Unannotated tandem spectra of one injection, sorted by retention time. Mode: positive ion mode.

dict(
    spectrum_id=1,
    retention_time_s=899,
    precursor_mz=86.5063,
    m_z=[77.9977, 82.9792, 84.9582],
    intensity=[35, 16, 100]
)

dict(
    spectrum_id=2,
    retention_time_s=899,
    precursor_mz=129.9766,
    m_z=[77.9575, 85.0080, 86.0952, 88.0037, 90.9024, 90.9481, 98.0067, 106.9662, 113.9651, 114.9714, 115.9637, 118.9387, 118.9688, 127.9416],
    intensity=[10, 14, 100, 8, 14, 34, 11, 9, 67, 18, 13, 10, 10, 9]
)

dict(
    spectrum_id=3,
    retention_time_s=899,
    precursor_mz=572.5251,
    m_z=[131.0081, 188.0014, 337.9279, 365.7751, 423.2282, 431.9451, 521.1793, 526.5067, 527.5217, 535.5089, 537.0007, 543.4976, 544.1125, 565.9566],
    intensity=[13, 18, 16, 14, 11, 14, 15, 100, 23, 22, 25, 13, 12, 12]
)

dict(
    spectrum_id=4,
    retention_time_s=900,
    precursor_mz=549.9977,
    m_z=[95.0110, 115.9597, 133.9708, 164.9831, 247.9301, 321.9299, 517.9874, 525.9943, 526.5048, 526.9958, 527.4904, 527.9916, 528.4976, 537.9973],
    intensity=[5, 14, 14, 6, 6, 13, 6, 5, 19, 100, 19, 11, 7, 9]
)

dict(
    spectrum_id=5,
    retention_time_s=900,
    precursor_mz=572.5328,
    m_z=[187.9994, 372.2490, 496.9002, 505.1470, 526.5056, 527.0147, 527.5105, 531.0031, 533.9906, 535.5016, 539.5009, 541.0112, 543.4966, 555.3018],
    intensity=[9, 8, 8, 11, 100, 31, 8, 12, 10, 11, 21, 11, 22, 9]
)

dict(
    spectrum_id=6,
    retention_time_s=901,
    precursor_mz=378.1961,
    m_z=[91.0564, 126.9868, 131.0009, 201.0170, 214.9025, 326.9459, 335.1663, 337.1855, 353.1975, 354.1779, 355.1962, 356.2427, 357.1952, 376.2170],
    intensity=[10, 17, 14, 16, 10, 10, 27, 14, 14, 11, 100, 11, 12, 11]
)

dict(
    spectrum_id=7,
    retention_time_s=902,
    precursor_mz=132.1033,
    m_z=[84.0090, 86.0952, 87.0042, 90.9016, 90.9479, 97.0070, 98.0164, 106.0264, 110.0123, 112.9636, 113.9623, 115.9617, 118.9644, 126.9708],
    intensity=[9, 100, 23, 13, 43, 9, 14, 11, 14, 15, 47, 15, 12, 13]
)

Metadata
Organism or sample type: Mus musculus
Acquired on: maXis
Preparation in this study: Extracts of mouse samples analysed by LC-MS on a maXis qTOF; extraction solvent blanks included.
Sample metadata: model: MUP-uPA; genotype: Cd8a knockout
Data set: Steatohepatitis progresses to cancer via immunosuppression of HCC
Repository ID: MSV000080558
